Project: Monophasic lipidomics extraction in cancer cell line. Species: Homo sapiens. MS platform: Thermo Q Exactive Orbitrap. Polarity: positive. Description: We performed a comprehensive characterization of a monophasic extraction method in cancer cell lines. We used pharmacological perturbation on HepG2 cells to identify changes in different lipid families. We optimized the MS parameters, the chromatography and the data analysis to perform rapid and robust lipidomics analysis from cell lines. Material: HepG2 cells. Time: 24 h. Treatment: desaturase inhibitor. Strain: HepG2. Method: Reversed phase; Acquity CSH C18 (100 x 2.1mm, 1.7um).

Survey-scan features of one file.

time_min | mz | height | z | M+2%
11.67 | 682.599 | 3.2e5 | 1 | -
11.67 | 523.452 | 2.8e5 | - | -
11.67 | 792.586 | 2.3e5 | 1 | -
11.68 | 269.227 | 1.8e6 | 1 | -
11.68 | 723.734 | 9.9e5 | 1 | -
11.68 | 658.611 | 4.2e5 | 1 | -
11.68 | 694.683 | 2.6e5 | 1 | -
11.68 | 818.739 | 2.5e5 | - | -
11.68 | 752.675 | 2.3e5 | 1 | -
11.69 | 636.630 | 4.0e6 | 1 | 11
11.69 | 618.620 | 1.4e6 | 1 | 10
11.69 | 550.475 | 1.1e6 | 1 | 13
11.69 | 830.699 | 7.2e5 | 1 | 12
11.69 | 826.714 | 4.6e5 | 1 | -
11.69 | 549.468 | 3.2e5 | - | -
11.69 | 848.696 | 2.6e5 | 1 | -
11.69 | 834.708 | 2.3e5 | - | -
11.69 | 622.785 | 5.9e5 | - | -
11.69 | 594.786 | 5.2e5 | - | -
11.69 | 831.733 | 4.6e5 | 1 | 17
11.69 | 742.744 | 3.6e5 | - | -
11.69 | 398.841 | 3.2e5 | - | -
11.69 | 631.553 | 2.0e5 | - | -
11.69 | 856.683 | 1.9e5 | - | -
11.70 | 766.571 | 3.8e5 | 1 | -
11.71 | 711.735 | 4.3e6 | 1 | 13
11.71 | 646.611 | 3.2e6 | 1 | -
11.71 | 725.750 | 2.1e6 | 1 | 13
11.71 | 502.826 | 8.2e5 | - | -
11.71 | 606.616 | 6.0e5 | 1 | 11
11.71 | 616.769 | 4.2e5 | - | -
11.71 | 668.666 | 3.3e5 | - | -
11.72 | 814.714 | 2.8e6 | 1 | 15
11.72 | 836.696 | 1.5e6 | 1 | 17
11.72 | 700.628 | 6.2e5 | 1 | 13
11.72 | 630.550 | 4.7e5 | - | -
11.72 | 392.943 | 3.8e5 | - | -
11.72 | 714.644 | 2.3e5 | 1 | -
11.72 | 676.662 | 2.1e5 | 1 | -
11.74 | 263.270 | 7.4e5 | 1 | -
11.74 | 249.254 | 4.1e5 | 1 | -
11.76 | 332.934 | 2.0e5 | - | -
11.76 | 662.646 | 2.2e6 | 1 | 12
11.76 | 644.635 | 6.2e5 | 1 | 11
11.76 | 763.767 | 2.5e5 | - | -
11.76 | 750.755 | 2.3e5 | - | -
11.76 | 684.628 | 2.3e5 | 1 | -
11.78 | 668.656 | 9.2e5 | 1 | 12
11.80 | 664.589 | 2.1e5 | - | -
11.82 | 723.735 | 2.9e6 | 1 | -
11.82 | 737.751 | 1.7e6 | 1 | 13
11.82 | 814.672 | 9.6e5 | 1 | 15
11.82 | 826.714 | 3.1e5 | 1 | 13
11.82 | 883.742 | 2.4e5 | 1 | 21
11.82 | 796.638 | 2.0e5 | 1 | 20
11.82 | 618.620 | 5.0e6 | 1 | 10
11.82 | 658.612 | 1.7e6 | 1 | 11
11.82 | 778.568 | 2.0e5 | 1 | -
11.84 | 666.641 | 6.4e5 | 1 | -
11.87 | 846.696 | 7.6e5 | 1 | -
11.89 | 664.662 | 7.2e5 | 1 | 12
11.91 | 843.734 | 7.0e5 | 1 | 18
11.91 | 872.712 | 4.4e5 | 1 | -
11.93 | 638.646 | 1.1e6 | 1 | 10
11.95 | 668.620 | 9.6e5 | 1 | 13
11.95 | 673.575 | 7.5e5 | 1 | 11
11.95 | 846.294 | 2.4e5 | 1 | 61
11.95 | 633.583 | 2.4e5 | 1 | 11
11.96 | 607.567 | 1.1e6 | 1 | 10
11.96 | 341.306 | 2.6e5 | 1 | -
11.96 | 647.560 | 2.7e6 | 1 | 10
11.96 | 642.605 | 2.5e6 | 1 | 10
11.96 | 767.518 | 3.7e5 | 1 | 10
11.96 | 663.534 | 3.4e5 | 1 | 11
11.98 | 694.636 | 3.2e5 | 1 | 14
11.98 | 699.591 | 2.0e5 | 1 | -
12.00 | 768.725 | 9.3e5 | 1 | 18
12.00 | 794.740 | 6.4e5 | 1 | -
12.00 | 698.646 | 5.0e5 | 1 | 13
12.00 | 724.662 | 4.3e5 | 1 | 17
12.00 | 782.740 | 4.0e5 | 1 | 15
12.00 | 808.756 | 3.0e5 | 1 | 19
12.01 | 664.662 | 9.7e5 | 1 | 10
12.03 | 653.552 | 2.4e5 | 1 | 13
12.03 | 1063.851 | 2.2e5 | 1 | 29
12.04 | 993.772 | 1.1e6 | 1 | 24
12.04 | 998.727 | 2.6e5 | 1 | 27
12.04 | 634.651 | 5.1e5 | 1 | 10
12.04 | 721.756 | 2.0e5 | 1 | 14
12.06 | 725.751 | 4.2e5 | 1 | 13
12.06 | 660.628 | 4.1e5 | 1 | 11
12.08 | 695.740 | 3.5e5 | 1 | 13
12.09 | 608.636 | 1.1e6 | 1 | 10
12.10 | 684.614 | 2.5e5 | 1 | 12
12.10 | 676.662 | 1.6e6 | 1 | 12
12.10 | 658.650 | 3.9e5 | 1 | 13
12.10 | 763.766 | 3.3e5 | 1 | -
12.11 | 980.280 | 2.7e5 | 1 | 81
12.13 | 862.710 | 2.0e5 | 1 | 21
12.14 | 840.729 | 4.0e5 | 1 | 17
12.16 | 672.627 | 5.0e6 | 1 | 12
12.16 | 751.765 | 4.0e6 | 1 | 15
12.16 | 792.586 | 6.0e5 | 1 | 18
12.16 | 694.682 | 4.9e5 | 1 | 11
12.16 | 781.776 | 3.7e5 | 1 | 17
12.16 | 767.760 | 3.0e5 | 1 | 14
12.17 | 912.545 | 2.8e5 | 1 | 15
12.17 | 688.601 | 2.7e5 | 1 | 16
12.17 | 723.734 | 2.5e5 | 1 | -
12.17 | 845.747 | 2.0e5 | 1 | -
12.17 | 890.563 | 1.9e5 | 1 | -
12.19 | 800.717 | 3.9e5 | 1 | 11
12.19 | 786.701 | 6.4e5 | 1 | 16
12.19 | 699.596 | 4.5e5 | 1 | 11
12.26 | 535.431 | 4.8e5 | - | -
12.27 | 536.439 | 2.1e6 | 1 | 9
12.35 | 678.677 | 9.0e5 | 1 | 14
12.36 | 664.661 | 1.9e6 | 1 | 12
12.36 | 812.657 | 5.6e5 | 1 | 16
12.36 | 765.782 | 2.8e5 | 1 | 17
12.36 | 686.643 | 2.3e5 | 1 | 17
12.37 | 646.651 | 5.8e5 | 1 | 14
12.37 | 751.766 | 4.0e5 | 1 | -
12.39 | 739.766 | 1.2e6 | 1 | 14
12.39 | 674.643 | 1.1e6 | 1 | 10
12.39 | 753.782 | 6.4e5 | 1 | 15
12.42 | 622.651 | 2.3e5 | 1 | -
12.45 | 696.688 | 2.1e5 | 1 | 16
12.46 | 920.313 | 2.2e5 | - | -
12.46 | 921.314 | 2.2e5 | 1 | 46
12.48 | 646.651 | 3.9e5 | 1 | 11
12.49 | 664.662 | 1.3e6 | 1 | -
12.49 | 751.767 | 3.1e5 | 1 | -
12.50 | 547.473 | 2.7e5 | 1 | -
12.52 | 367.337 | 1.2e6 | 1 | 3
12.52 | 935.853 | 2.3e5 | 1 | -
12.57 | 941.806 | 2.0e5 | 1 | 24
12.58 | 716.672 | 6.2e5 | 1 | 15
12.58 | 696.652 | 4.5e5 | 1 | 15
12.58 | 701.607 | 2.7e5 | 1 | 12
12.59 | 967.822 | 4.5e5 | 1 | 23
12.60 | 666.677 | 7.3e5 | 1 | 12
12.60 | 722.667 | 2.4e5 | 1 | 16
12.62 | 670.636 | 2.7e5 | 1 | 12
12.63 | 675.591 | 2.5e5 | 1 | 11
12.67 | 573.489 | 2.3e5 | 1 | -
12.70 | 666.677 | 6.7e5 | 1 | 13
12.73 | 782.724 | 7.2e5 | 1 | 16
12.73 | 717.601 | 3.3e5 | 1 | 11
12.73 | 723.771 | 3.2e5 | 1 | 15
12.73 | 796.739 | 2.6e5 | 1 | 17
12.74 | 712.646 | 1.3e6 | 1 | 12
12.74 | 636.666 | 7.1e5 | 1 | 11
12.74 | 951.803 | 4.2e5 | - | -
12.74 | 835.823 | 2.3e5 | 1 | 25
12.75 | 823.759 | 2.5e5 | 1 | -
12.76 | 738.662 | 2.3e6 | 1 | 14
12.76 | 887.689 | 2.2e6 | 1 | 22
12.76 | 808.740 | 1.0e6 | 1 | 16
12.76 | 903.663 | 7.6e5 | 1 | 25
12.76 | 864.701 | 7.6e5 | - | -
12.76 | 865.705 | 6.8e5 | 1 | 11
12.76 | 743.617 | 4.7e5 | 1 | 15
12.76 | 909.745 | 3.7e5 | 1 | -
12.76 | 952.808 | 3.1e5 | 1 | 12
12.77 | 880.719 | 4.5e5 | 1 | -
12.78 | 681.582 | 5.8e5 | 1 | 12
12.78 | 861.840 | 3.5e5 | 1 | -
12.78 | 774.735 | 2.4e5 | 1 | -
12.78 | 875.856 | 1.9e5 | 1 | 18
12.79 | 678.677 | 1.5e6 | 1 | 13
12.79 | 660.666 | 3.9e5 | 1 | 16
12.79 | 765.781 | 3.0e5 | 1 | -
12.80 | 655.567 | 5.9e5 | 1 | 13
12.80 | 740.714 | 2.0e5 | 1 | -
12.85 | 809.544 | 4.9e5 | 1 | 14
12.86 | 787.562 | 2.7e5 | 1 | 13
12.86 | 929.503 | 2.2e5 | 1 | 16
12.87 | 769.633 | 3.6e5 | - | -
12.90 | 795.649 | 2.2e5 | 1 | 18
12.90 | 994.332 | 2.1e5 | 1 | 84
12.92 | 936.859 | 2.0e5 | 1 | -
12.93 | 764.678 | 2.1e6 | 1 | 15
12.93 | 834.756 | 8.3e5 | 1 | -
12.93 | 894.812 | 2.7e5 | 1 | 19
12.93 | 962.875 | 2.5e5 | - | -
12.93 | 866.781 | 2.4e5 | 1 | -
12.94 | 860.772 | 8.0e5 | 1 | -
12.95 | 790.693 | 2.4e6 | 1 | 18
12.95 | 575.505 | 1.2e6 | 1 | -
12.95 | 547.473 | 1.2e6 | 1 | -
12.95 | 892.796 | 2.9e5 | 1 | -
12.99 | 886.788 | 4.1e5 | 1 | -
13.00 | 680.693 | 1.8e6 | 1 | 12
13.00 | 816.709 | 1.3e6 | 1 | -
13.00 | 767.798 | 2.7e5 | 1 | 13
13.00 | 890.781 | 1.9e5 | 1 | -
13.01 | 837.839 | 5.0e5 | 1 | 17
13.01 | 750.735 | 4.1e5 | 1 | 16
13.01 | 732.724 | 3.0e5 | 1 | 14
13.01 | 851.854 | 2.3e5 | 1 | 16
13.02 | 840.709 | 3.6e6 | 1 | -
13.02 | 910.787 | 9.2e5 | 1 | -
13.02 | 924.803 | 2.3e5 | 1 | -
13.02 | 845.664 | 2.1e5 | 1 | -
13.03 | 573.489 | 7.5e5 | 1 | -
13.03 | 726.662 | 4.3e5 | 1 | 13
13.03 | 601.520 | 3.8e5 | 1 | -
13.03 | 934.881 | 3.4e5 | 1 | -
13.04 | 866.725 | 3.2e6 | 1 | 24
13.04 | 936.803 | 8.0e5 | 1 | -
13.04 | 752.678 | 1.4e6 | 1 | 14
13.04 | 724.719 | 5.6e5 | 1 | 13
13.04 | 822.756 | 5.2e5 | 1 | 17
13.05 | 863.855 | 8.2e5 | 1 | 20
13.05 | 776.750 | 6.9e5 | 1 | 15
13.05 | 877.870 | 3.8e5 | 1 | 19
13.05 | 950.818 | 2.2e5 | 1 | 23
13.05 | 871.680 | 2.1e5 | 1 | -
13.08 | 963.882 | 2.5e5 | 1 | -
13.08 | 850.710 | 2.2e5 | 1 | 25
13.09 | 968.772 | 2.5e5 | 1 | 24
13.10 | 778.693 | 1.0e6 | - | -
13.10 | 969.837 | 9.5e5 | 1 | 24
13.11 | 848.772 | 5.7e5 | 1 | -
13.12 | 599.505 | 3.3e5 | 1 | -
13.12 | 995.853 | 2.7e5 | 1 | 23
13.13 | 892.741 | 1.4e6 | 1 | -
13.13 | 779.696 | 5.9e5 | - | -
13.13 | 962.819 | 3.4e5 | 1 | -
13.16 | 724.683 | 2.0e5 | 1 | -
13.21 | 912.802 | 2.7e5 | 1 | -
13.22 | 698.667 | 2.3e5 | 1 | -
13.24 | 821.664 | 2.3e5 | 1 | -
13.25 | 950.800 | 2.8e6 | 1 | 26
13.25 | 949.802 | 1.9e6 | - | -
13.25 | 964.812 | 5.1e5 | - | -
13.25 | 965.817 | 5.0e5 | 1 | 14
13.25 | 922.766 | 3.3e5 | 1 | 23
13.25 | 954.758 | 3.2e5 | 1 | 26
13.25 | 909.748 | 2.7e5 | 1 | -
13.25 | 847.680 | 2.7e5 | 1 | 20
13.25 | 1019.881 | 2.3e5 | 1 | 24
13.26 | 863.693 | 1.9e6 | 1 | 29
13.26 | 885.673 | 1.6e6 | 1 | 22
13.26 | 907.729 | 7.9e5 | 1 | -
13.26 | 901.647 | 3.3e5 | 1 | 28
13.26 | 480.844 | 2.4e5 | - | -
13.26 | 360.884 | 2.1e5 | - | -
13.27 | 382.866 | 9.0e5 | - | -
13.27 | 600.803 | 3.5e5 | - | -
13.27 | 502.825 | 2.7e5 | - | -
13.28 | 798.730 | 2.2e5 | 1 | -
13.28 | 851.852 | 2.0e5 | 1 | -
13.29 | 745.632 | 1.2e6 | 1 | 12
13.29 | 863.854 | 1.1e6 | 1 | -
13.29 | 776.749 | 1.1e6 | 1 | -
13.29 | 968.770 | 7.7e5 | 1 | -
13.29 | 776.679 | 2.1e5 | 1 | -
13.29 | 761.606 | 2.1e5 | 1 | 23
13.29 | 758.740 | 2.0e5 | 1 | -
13.29 | 1068.350 | 1.9e5 | 1 | 101
13.30 | 810.754 | 2.0e6 | 1 | 16
13.30 | 877.869 | 8.3e5 | 1 | -
13.30 | 824.773 | 6.2e5 | 1 | 17
13.30 | 994.785 | 5.0e5 | 1 | -
13.30 | 854.722 | 3.2e5 | 1 | -
13.30 | 782.724 | 3.1e5 | 1 | -
13.30 | 841.802 | 2.8e5 | 1 | 19
13.30 | 891.606 | 2.2e5 | 1 | -
13.32 | 771.647 | 3.6e6 | 1 | 15
13.32 | 850.785 | 2.2e6 | 1 | 17
13.32 | 889.869 | 1.8e6 | 1 | -
13.32 | 771.723 | 1.5e6 | 1 | 15
13.32 | 787.623 | 9.0e5 | 1 | -
13.32 | 903.885 | 7.0e5 | 1 | -
13.32 | 784.755 | 3.3e5 | 1 | 27
13.33 | 802.764 | 1.9e6 | 1 | -
13.33 | 808.739 | 1.1e6 | 1 | -
13.33 | 790.765 | 4.2e5 | 1 | 50
13.33 | 521.457 | 3.9e5 | 1 | -
13.33 | 495.441 | 3.2e5 | 1 | -
13.33 | 797.663 | 2.2e6 | 1 | 17
13.33 | 822.754 | 6.2e5 | 1 | -
13.33 | 880.738 | 4.7e5 | - | -
13.33 | 738.733 | 3.7e5 | 1 | 18
13.34 | 877.804 | 1.2e6 | - | -
13.34 | 813.637 | 7.1e5 | 1 | 20
13.34 | 549.488 | 5.6e5 | 1 | -
13.34 | 789.624 | 2.2e5 | - | -
13.36 | 575.503 | 5.6e6 | 1 | 8
13.36 | 834.755 | 8.9e5 | 1 | -
13.36 | 547.472 | 4.5e5 | 1 | -
13.36 | 828.780 | 2.2e5 | 1 | -
13.36 | 915.884 | 2.2e5 | 1 | -
13.36 | 938.817 | 3.5e5 | - | -
13.36 | 706.707 | 3.3e5 | 1 | -
13.37 | 842.723 | 2.1e6 | 1 | -
13.37 | 906.754 | 4.1e5 | 1 | -
13.38 | 868.738 | 4.1e6 | 1 | -
13.38 | 918.754 | 7.6e5 | 1 | -
13.38 | 778.765 | 5.2e5 | 1 | -
13.41 | 804.707 | 7.2e5 | 1 | -
13.41 | 610.541 | 2.5e5 | 1 | -
13.42 | 830.723 | 8.2e5 | 1 | -
13.42 | 603.535 | 3.1e5 | 1 | -
13.42 | 761.589 | 2.3e5 | - | -
13.42 | 894.808 | 2.3e5 | 1 | 30
13.43 | 888.801 | 4.0e6 | 1 | -
13.43 | 601.519 | 2.0e6 | 1 | -
13.44 | 860.771 | 7.2e5 | 1 | -
13.44 | 573.488 | 2.7e5 | 1 | -
13.45 | 367.336 | 3.7e6 | 1 | 2
13.46 | 892.794 | 2.5e5 | 1 | -
13.47 | 754.692 | 2.2e6 | 1 | 15
13.47 | 824.769 | 5.5e5 | 1 | 19
13.47 | 996.801 | 4.0e5 | 1 | -
13.47 | 759.648 | 2.9e5 | 1 | -
13.47 | 918.810 | 2.1e5 | 1 | -
13.48 | 970.785 | 1.5e6 | 1 | 30
13.48 | 944.770 | 1.3e6 | 1 | -
13.50 | 823.678 | 2.2e6 | 1 | -
13.50 | 839.652 | 6.0e5 | 1 | 23
13.51 | 914.817 | 1.9e6 | 1 | -
13.51 | 850.698 | 9.1e5 | - | -
13.51 | 865.668 | 4.0e5 | 1 | -
13.52 | 856.739 | 6.0e5 | 1 | -
13.53 | 865.870 | 1.6e6 | 1 | 19
13.53 | 778.765 | 1.4e6 | 1 | 15
13.53 | 879.885 | 8.5e5 | 1 | 19
13.54 | 910.784 | 4.3e5 | 1 | -
13.55 | 873.694 | 2.2e6 | 1 | -
13.55 | 938.816 | 1.9e6 | 1 | -
13.55 | 952.832 | 7.8e5 | 1 | -
13.55 | 889.668 | 5.9e5 | 1 | -
13.55 | 708.722 | 3.2e5 | 1 | -
13.56 | 899.709 | 3.0e6 | 1 | -
13.56 | 891.885 | 2.8e6 | 1 | 20
13.56 | 804.781 | 2.6e6 | 1 | 18
13.56 | 964.832 | 2.2e6 | 1 | -
13.56 | 905.900 | 1.6e6 | 1 | 21
13.56 | 978.848 | 8.5e5 | 1 | -
13.56 | 915.683 | 7.8e5 | 1 | -
13.56 | 936.801 | 5.2e5 | 1 | -
13.57 | 770.706 | 3.2e6 | 1 | 15
13.57 | 683.600 | 1.3e6 | 1 | 13
13.57 | 826.761 | 2.1e5 | 1 | -
13.57 | 589.519 | 1.9e5 | 1 | -
13.58 | 705.582 | 1.5e6 | 1 | 11
13.58 | 925.725 | 1.3e6 | 1 | -
13.58 | 785.664 | 1.2e6 | 1 | 17
13.58 | 784.721 | 9.0e5 | 1 | 12
13.58 | 990.848 | 7.5e5 | 1 | -
13.58 | 996.801 | 6.2e5 | 1 | -
13.58 | 1004.864 | 3.5e5 | 1 | -
13.58 | 752.749 | 3.2e5 | 1 | -
13.58 | 742.675 | 2.9e5 | 1 | -
13.58 | 942.703 | 2.5e5 | - | -
13.58 | 801.637 | 2.5e5 | 1 | -
13.58 | 728.662 | 2.4e5 | 1 | -
13.58 | 721.556 | 2.0e5 | 1 | -
13.58 | 962.817 | 1.9e5 | 1 | -
13.59 | 1022.816 | 2.1e5 | 1 | 44
13.60 | 365.320 | 3.9e5 | 1 | -
13.60 | 827.653 | 2.7e5 | 1 | -
13.60 | 1023.882 | 2.2e5 | 1 | 24
13.61 | 811.679 | 1.3e6 | 1 | 17
13.62 | 941.699 | 3.4e5 | - | -
13.63 | 474.826 | 2.4e5 | - | -
13.65 | 413.266 | 2.7e5 | 1 | -
13.65 | 452.844 | 2.2e5 | - | -
13.65 | 360.884 | 2.0e5 | - | -
13.66 | 382.866 | 9.1e5 | - | -
13.66 | 262.907 | 7.2e5 | - | -
13.66 | 951.741 | 4.5e5 | 1 | -
13.66 | 409.383 | 4.4e5 | 1 | -
13.66 | 502.825 | 3.0e5 | - | -
13.66 | 480.843 | 2.4e5 | - | -
13.67 | 849.694 | 1.6e6 | - | -
13.67 | 301.141 | 7.8e5 | - | -
13.67 | 600.802 | 3.6e5 | - | -
13.68 | 837.695 | 9.0e5 | 1 | 18
13.68 | 853.668 | 2.0e5 | 1 | 30
13.69 | 902.817 | 1.4e6 | - | -
13.69 | 863.710 | 3.2e5 | - | -
13.69 | 1016.864 | 2.7e5 | 1 | -
13.71 | 946.785 | 3.2e6 | 1 | -
13.72 | 688.603 | 1.1e6 | 1 | 11
13.72 | 928.832 | 1.1e6 | 1 | -
13.73 | 940.832 | 2.3e6 | 1 | 30
13.73 | 966.848 | 1.6e6 | 1 | 28
13.73 | 972.801 | 1.2e6 | 1 | -
13.73 | 954.847 | 8.4e5 | 1 | 26
13.73 | 980.862 | 5.5e5 | 1 | 31
13.73 | 938.818 | 3.7e5 | 1 | -
13.73 | 900.799 | 3.4e5 | 1 | -
13.74 | 858.754 | 4.5e6 | 1 | -
13.74 | 875.710 | 1.8e6 | 1 | 21
13.74 | 575.503 | 1.4e6 | 1 | -
13.74 | 901.725 | 1.4e6 | 1 | -
